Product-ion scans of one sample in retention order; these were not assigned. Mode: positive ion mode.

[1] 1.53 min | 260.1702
132.0981 (100), 132.1187 (25), 198.1113 (25), 199.0927 (32), 201.0515 (28), 209.0346 (31), 218.1301 (24), 223.0297 (22), 225.1594 (29), 227.0833 (24), 244.1041 (24), 244.1245 (25), 245.1124 (25), 258.1213 (24)

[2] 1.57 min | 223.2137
96.8772 (67), 98.0795 (92), 101.9396 (65), 102.9021 (100), 127.1535 (67), 141.9541 (65), 165.1259 (81), 179.0671 (98), 179.9389 (42), 181.0857 (63), 182.9918 (100), 193.1168 (71), 207.0495 (58), 221.0264 (71)

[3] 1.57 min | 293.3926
105.0303 (24), 123.0437 (61), 139.0370 (100), 160.1306 (24), 161.0552 (20), 161.1284 (26), 165.0551 (23), 175.1376 (20), 175.9258 (22), 177.0228 (21), 188.9969 (24), 206.0480 (21), 272.8794 (27), 277.1293 (20)

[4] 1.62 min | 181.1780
97.9317 (17), 97.9693 (17), 110.0064 (16), 123.0453 (20), 125.0620 (15), 130.9644 (13), 141.9566 (100), 143.9261 (14), 147.0678 (13), 155.0667 (29), 159.1016 (16), 159.9697 (19), 165.0542 (13), 179.0644 (12)

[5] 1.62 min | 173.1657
90.9752 (100), 130.9986 (71), 132.0003 (72), 141.0948 (83)

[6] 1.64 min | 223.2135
141.9566 (83), 162.1278 (93), 164.0718 (63), 164.1431 (64), 165.0877 (68), 172.0235 (100), 177.0044 (76), 182.9624 (56), 191.0185 (53), 205.0247 (73), 205.9260 (78), 207.0840 (68), 209.1421 (76), 221.0887 (86)

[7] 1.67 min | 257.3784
107.0857 (51), 128.9820 (42), 172.9931 (58), 197.0718 (33), 213.1901 (43), 217.2007 (40), 219.2052 (52), 237.0596 (27), 237.1852 (62), 237.2067 (40), 237.2281 (75), 239.0336 (29), 239.1454 (44), 255.2345 (100)

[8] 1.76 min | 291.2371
85.0348 (23), 123.0433 (45), 125.0576 (29), 139.0387 (100), 140.0417 (25), 160.1306 (88), 165.0531 (56), 185.0730 (23), 207.0630 (35), 215.9969 (27), 218.0282 (23), 246.1176 (25), 249.0889 (26), 289.1191 (23)

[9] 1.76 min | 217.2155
107.1186 (96), 115.0251 (98), 165.0876 (80), 174.9895 (98), 175.0042 (98), 183.0296 (100), 183.1157 (87), 190.9908 (78), 194.9378 (93), 201.1080 (100)

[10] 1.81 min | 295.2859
109.1002 (60), 117.0697 (60), 120.0827 (69), 160.1304 (60), 166.0838 (100), 167.0878 (61), 181.0960 (64), 226.8679 (60), 239.0851 (58), 253.0988 (57), 275.1514 (60), 277.1155 (60), 278.1068 (60), 293.2461 (99)

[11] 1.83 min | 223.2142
80.0476 (80), 82.0610 (86), 108.0904 (92), 123.0406 (92), 179.0587 (67), 197.0236 (86), 198.1283 (100), 205.0752 (78)

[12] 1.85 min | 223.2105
126.9850 (100), 128.9455 (61), 135.0834 (89), 157.1148 (67), 158.9959 (87), 161.9829 (89), 167.0513 (74), 175.0267 (85), 177.0008 (70), 179.0588 (64), 190.0319 (59), 197.0461 (64), 199.1212 (80), 207.0490 (67)

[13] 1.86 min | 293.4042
120.0770 (33), 122.0803 (19), 123.0452 (21), 139.0374 (47), 142.1151 (21), 143.0512 (21), 151.0393 (17), 160.1315 (67), 205.0982 (23), 207.0643 (36), 238.0433 (20), 245.0880 (26), 273.2136 (20), 291.0884 (100)

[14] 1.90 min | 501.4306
185.0776 (44), 224.9058 (62), 304.1186 (22), 321.0025 (62), 339.2983 (62), 365.0668 (100), 373.0635 (90), 403.4829 (68), 415.0191 (43), 419.0133 (52), 432.0863 (94), 444.0006 (52)

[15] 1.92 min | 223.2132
141.9590 (49), 143.9637 (62), 159.9654 (42), 174.0720 (48), 182.9594 (95), 186.1184 (52), 192.1356 (71), 201.1417 (60), 203.0681 (57), 206.1733 (41), 207.0542 (44), 207.1086 (47), 207.1407 (53), 221.0744 (100)

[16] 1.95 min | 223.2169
105.0337 (59), 136.9462 (59), 142.9577 (66), 143.9562 (69), 159.9726 (75), 171.1151 (77), 175.0338 (59), 180.0364 (72), 182.9933 (62), 187.0856 (90), 189.9460 (100), 195.1087 (79), 205.0231 (64), 221.0787 (85)

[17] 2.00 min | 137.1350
96.1157 (13), 108.8478 (100), 121.0742 (41)

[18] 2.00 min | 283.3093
121.1005 (57), 128.9916 (45), 131.1223 (67), 195.0159 (55), 224.0900 (100), 225.1126 (93), 240.9940 (61), 247.2426 (40), 263.0109 (48), 265.1838 (46), 273.0765 (64), 281.1017 (57), 281.1317 (46), 281.1584 (40)

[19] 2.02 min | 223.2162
95.8721 (58), 123.0749 (49), 128.9917 (46), 139.9399 (65), 141.9620 (78), 151.0306 (72), 166.0253 (58), 167.1218 (60), 182.9090 (44), 182.9844 (55), 205.0934 (60), 207.0042 (100), 207.0958 (45), 221.0772 (69)

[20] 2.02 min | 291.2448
96.0846 (28), 107.1194 (28), 116.0547 (26), 123.0429 (100), 129.0686 (30), 139.0388 (89), 147.0397 (69), 160.1336 (57), 161.0564 (30), 166.0791 (25), 181.0569 (27), 199.1137 (27), 207.0684 (42), 253.1060 (29)

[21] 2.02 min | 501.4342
122.0396 (100), 130.1060 (57), 133.0571 (66), 137.0574 (66), 181.0837 (55), 209.0792 (58), 272.0979 (70), 333.0792 (55), 355.1115 (72), 401.2728 (52), 407.5027 (61), 415.2715 (67), 456.5157 (57), 499.1610 (54)

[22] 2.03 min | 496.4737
105.0332 (43), 114.0974 (53), 139.0070 (51), 154.0606 (55), 181.0492 (57), 185.0759 (100), 189.0303 (45), 189.1206 (40), 223.0846 (41), 247.0459 (54), 299.1162 (54), 300.1598 (53), 339.1200 (60), 383.1512 (41)

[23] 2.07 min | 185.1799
97.0644 (48), 105.0680 (62), 110.1285 (53), 123.0772 (84), 125.0608 (45), 138.0867 (56), 140.9587 (51), 141.9566 (94), 147.0809 (47), 153.0518 (63), 154.0559 (48), 165.0877 (67), 167.0397 (53), 183.0976 (100)

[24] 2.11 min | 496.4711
110.0702 (33), 153.0613 (61), 185.0796 (54), 186.0797 (27), 193.0737 (28), 209.0813 (28), 227.0936 (33), 241.0289 (31), 251.0877 (30), 252.9832 (34), 281.0983 (100), 281.1400 (32), 299.1066 (27), 448.1548 (32)

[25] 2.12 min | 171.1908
80.9898 (71), 107.0826 (69), 111.0053 (57), 125.0565 (98), 126.0688 (100), 128.9830 (55), 129.0870 (85), 141.0558 (90), 153.0846 (79), 155.0678 (24), 169.0415 (67)

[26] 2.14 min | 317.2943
136.0533 (61), 166.0674 (61), 182.0790 (68), 194.0676 (67), 194.0898 (61), 195.0624 (58), 197.0838 (75), 205.0896 (60), 209.0777 (100), 223.0923 (100), 227.0903 (73), 264.1111 (85), 281.0974 (100), 315.2165 (65)

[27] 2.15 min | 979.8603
107.9699 (28), 169.0519 (23), 207.0621 (25), 217.0227 (23), 245.0488 (25), 380.1863 (26), 438.0651 (25), 449.1033 (26), 501.1595 (100), 502.1605 (28), 523.1247 (33), 631.2274 (26), 848.3682 (25), 894.1995 (25)

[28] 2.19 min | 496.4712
123.0443 (24), 125.0565 (21), 139.0379 (21), 156.0483 (23), 168.8243 (22), 179.0310 (22), 185.0784 (100), 227.0911 (39), 241.8637 (22), 254.0129 (21), 283.1431 (31), 289.0682 (23), 385.0747 (24), 476.5434 (24)

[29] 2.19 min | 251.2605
118.9147 (59), 156.0257 (53), 176.9842 (41), 191.0222 (70), 191.0699 (55), 192.0300 (100), 194.1507 (35), 205.0826 (52), 212.0160 (82), 215.0515 (30), 220.0081 (21), 221.0511 (71), 223.1119 (80), 229.1375 (68)

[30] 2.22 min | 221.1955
93.0549 (80), 118.9408 (59), 122.0356 (87), 124.9921 (70), 129.0012 (74), 147.0305 (100), 157.1961 (44), 177.1273 (43), 179.9908 (83), 204.9259 (67), 205.1396 (81)

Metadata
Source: Homo sapiens
MS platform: maXis
Clinical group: healthy
Method: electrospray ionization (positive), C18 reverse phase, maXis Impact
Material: skin swab
Extract: ethanol-water (1:1)
Dataset: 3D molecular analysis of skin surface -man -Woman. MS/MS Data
